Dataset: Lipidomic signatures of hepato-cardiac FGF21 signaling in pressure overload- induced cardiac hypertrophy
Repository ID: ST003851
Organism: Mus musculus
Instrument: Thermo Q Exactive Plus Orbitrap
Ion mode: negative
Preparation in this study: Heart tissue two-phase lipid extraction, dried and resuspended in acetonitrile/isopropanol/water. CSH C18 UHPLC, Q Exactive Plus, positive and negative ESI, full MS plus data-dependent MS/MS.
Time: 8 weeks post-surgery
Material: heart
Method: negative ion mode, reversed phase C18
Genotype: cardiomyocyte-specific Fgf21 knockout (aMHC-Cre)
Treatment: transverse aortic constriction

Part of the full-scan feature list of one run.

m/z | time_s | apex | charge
230.988 | 839 | 7.9e4 | -
515.015 | 839 | 7.4e4 | -
274.996 | 839 | 6.9e4 | -
301.012 | 839 | 6.3e4 | -
279.006 | 839 | 6.0e4 | -
271.021 | 840 | 7.1e4 | -
603.048 | 840 | 6.6e4 | -
483.046 | 840 | 6.1e4 | -
675.047 | 840 | 6.0e4 | -
800.619 | 841 | 2.8e5 | 1
247.000 | 841 | 1.2e5 | -
485.025 | 841 | 7.1e4 | -
335.014 | 841 | 6.2e4 | -
707.054 | 842 | 5.9e4 | -
876.651 | 843 | 8.1e4 | -
413.006 | 843 | 7.7e4 | -
209.004 | 843 | 6.8e4 | -
914.687 | 844 | 4.0e5 | 1
264.991 | 844 | 8.2e4 | -
509.044 | 844 | 6.1e4 | -
806.598 | 845 | 3.9e5 | 1
682.592 | 845 | 2.8e5 | -
862.712 | 845 | 2.0e5 | 1
1057.749 | 845 | 2.0e5 | 1
483.009 | 845 | 7.7e4 | -
284.997 | 845 | 6.2e4 | -
559.042 | 846 | 6.8e4 | -
349.014 | 846 | 6.4e4 | -
1084.773 | 846 | 7.0e4 | 1
334.856 | 847 | 2.2e5 | -
160.888 | 847 | 6.2e4 | -
206.972 | 848 | 1.3e5 | -
826.635 | 849 | 2.8e5 | 1
984.744 | 849 | 2.1e5 | 1
890.698 | 849 | 1.0e5 | 1
399.010 | 849 | 6.3e4 | -
694.637 | 850 | 2.5e5 | -
247.824 | 850 | 7.7e4 | -
214.993 | 851 | 9.6e4 | -
210.848 | 852 | 1.6e5 | -
668.621 | 852 | 1.5e5 | 1
208.848 | 852 | 1.1e5 | -
180.972 | 852 | 7.2e4 | -
1011.873 | 852 | 1.9e5 | 1
1028.863 | 852 | 1.2e5 | 1
1125.850 | 852 | 1.0e5 | 1
429.037 | 853 | 6.5e4 | -
240.825 | 854 | 3.4e5 | -
248.826 | 854 | 2.5e5 | -
707.640 | 854 | 1.1e5 | -
784.624 | 854 | 9.4e4 | -
212.997 | 854 | 7.7e4 | -
712.647 | 855 | 2.0e5 | 1
729.637 | 855 | 1.3e5 | -
293.180 | 855 | 1.2e5 | -
874.692 | 855 | 6.5e4 | -
794.598 | 856 | 4.0e5 | 1
234.929 | 856 | 1.3e5 | -
172.889 | 856 | 8.8e4 | -
758.609 | 856 | 7.0e4 | -
670.592 | 857 | 2.7e5 | -
814.634 | 857 | 1.1e5 | -
621.038 | 857 | 5.9e4 | -
230.988 | 857 | 6.9e4 | -
401.043 | 857 | 6.2e4 | -
1036.775 | 858 | 1.8e5 | 1
212.910 | 858 | 8.3e4 | -
224.871 | 858 | 6.7e4 | -
599.035 | 858 | 6.6e4 | -
525.056 | 858 | 6.4e4 | -
279.006 | 858 | 6.3e4 | -
657.057 | 858 | 6.0e4 | -
513.019 | 858 | 6.0e4 | -
197.851 | 859 | 3.9e5 | -
199.850 | 859 | 3.6e5 | -
219.875 | 859 | 3.6e5 | -
192.855 | 859 | 3.4e5 | -
195.854 | 859 | 3.1e5 | -
668.621 | 859 | 2.9e5 | -
170.832 | 859 | 2.8e5 | -
637.590 | 859 | 2.4e5 | 1
173.881 | 859 | 2.1e5 | -
210.848 | 859 | 1.8e5 | -
176.858 | 859 | 1.8e5 | -
153.867 | 859 | 1.7e5 | -
168.835 | 859 | 1.3e5 | -
172.829 | 859 | 1.3e5 | -
473.283 | 859 | 1.3e5 | -
220.873 | 859 | 1.1e5 | -
199.848 | 859 | 1.1e5 | -
1310.123 | 859 | 1.1e5 | 1
155.864 | 859 | 9.8e4 | -
163.839 | 859 | 9.8e4 | -
165.836 | 859 | 9.5e4 | -
222.874 | 859 | 9.3e4 | -
197.906 | 859 | 9.3e4 | -
713.622 | 859 | 9.2e4 | -
219.832 | 859 | 9.2e4 | -
419.033 | 859 | 8.5e4 | -
848.676 | 859 | 7.7e4 | -
152.910 | 859 | 6.9e4 | -
295.001 | 859 | 6.5e4 | -
605.044 | 859 | 6.4e4 | -
236.842 | 859 | 6.3e4 | -
417.017 | 859 | 6.1e4 | -
706.637 | 861 | 2.5e5 | -
1054.786 | 861 | 2.3e5 | 1
208.848 | 861 | 9.1e4 | -
1035.766 | 861 | 8.4e4 | -
200.850 | 861 | 9.1e4 | -
304.866 | 864 | 7.3e4 | -
201.858 | 864 | 2.2e5 | -
333.857 | 864 | 2.1e5 | -
200.997 | 864 | 1.1e5 | -
175.888 | 864 | 1.0e5 | -
289.012 | 864 | 7.8e4 | -
336.856 | 865 | 3.2e5 | -
186.887 | 865 | 2.3e5 | -
177.908 | 865 | 6.8e4 | -
399.011 | 865 | 6.5e4 | -
155.886 | 866 | 2.6e5 | -
176.858 | 866 | 1.9e5 | -
335.857 | 866 | 1.5e5 | -
890.687 | 866 | 1.4e5 | 1
887.724 | 866 | 1.1e5 | 1
673.051 | 866 | 6.0e4 | -
338.858 | 867 | 1.4e5 | -
174.887 | 867 | 6.9e4 | -
779.599 | 868 | 2.9e5 | 1
1004.771 | 868 | 1.7e5 | 1
221.024 | 868 | 6.7e4 | -
180.889 | 868 | 6.7e4 | -
187.888 | 868 | 3.9e5 | -
192.890 | 868 | 2.5e5 | -
157.884 | 868 | 2.0e5 | -
916.703 | 868 | 1.5e5 | 1
245.824 | 869 | 2.4e5 | -
160.885 | 869 | 1.8e5 | -
178.887 | 869 | 1.5e5 | -
238.932 | 869 | 8.7e4 | -
1031.790 | 869 | 6.2e4 | -
723.498 | 871 | 7.7e4 | -
395.015 | 871 | 6.4e4 | -
410.163 | 871 | 6.3e4 | -
671.467 | 871 | 6.9e4 | -
684.608 | 872 | 3.9e5 | 1
828.650 | 872 | 3.2e5 | 1
233.930 | 872 | 1.3e5 | -
383.015 | 872 | 1.1e5 | -
826.512 | 872 | 9.7e4 | -
268.986 | 872 | 8.0e4 | -
274.996 | 872 | 7.7e4 | -
176.997 | 872 | 7.6e4 | -
235.000 | 872 | 7.4e4 | -
569.024 | 872 | 7.0e4 | -
284.997 | 872 | 6.8e4 | -
591.028 | 872 | 6.7e4 | -
180.991 | 872 | 6.4e4 | -
575.053 | 872 | 6.3e4 | -
653.045 | 872 | 6.3e4 | -
251.011 | 872 | 6.0e4 | -
1012.775 | 873 | 3.0e5 | 1
325.181 | 873 | 2.5e5 | -
405.017 | 873 | 1.2e5 | -
308.998 | 873 | 7.8e4 | -
332.999 | 873 | 7.1e4 | -
177.888 | 873 | 6.6e4 | -
289.012 | 873 | 6.6e4 | -
453.018 | 873 | 6.3e4 | -
206.988 | 873 | 6.3e4 | -
357.000 | 874 | 8.7e4 | -
1038.791 | 875 | 1.0e5 | 1
230.931 | 876 | 1.1e5 | -
176.858 | 876 | 1.9e5 | -
1493.950 | 876 | 1.4e5 | 1
433.012 | 876 | 8.2e4 | -
230.988 | 876 | 6.5e4 | -
746.614 | 877 | 9.6e4 | -
171.019 | 878 | 7.1e4 | -
301.012 | 878 | 6.8e4 | -
389.006 | 878 | 7.6e4 | -
771.480 | 879 | 1.2e5 | 2
212.997 | 879 | 7.1e4 | -
746.615 | 882 | 1.2e5 | -
610.562 | 882 | 6.8e4 | -
197.851 | 884 | 4.1e5 | -
219.875 | 884 | 4.1e5 | -
214.851 | 884 | 3.9e5 | -
195.854 | 884 | 3.9e5 | -
170.832 | 884 | 3.9e5 | -
179.856 | 884 | 3.7e5 | -
199.850 | 884 | 3.4e5 | -
173.881 | 884 | 3.2e5 | -
208.848 | 884 | 3.1e5 | -
1056.802 | 884 | 3.1e5 | 1
203.877 | 884 | 3.0e5 | -
209.880 | 884 | 3.0e5 | -
214.846 | 884 | 2.9e5 | -
242.823 | 884 | 2.9e5 | -
150.888 | 884 | 2.9e5 | -
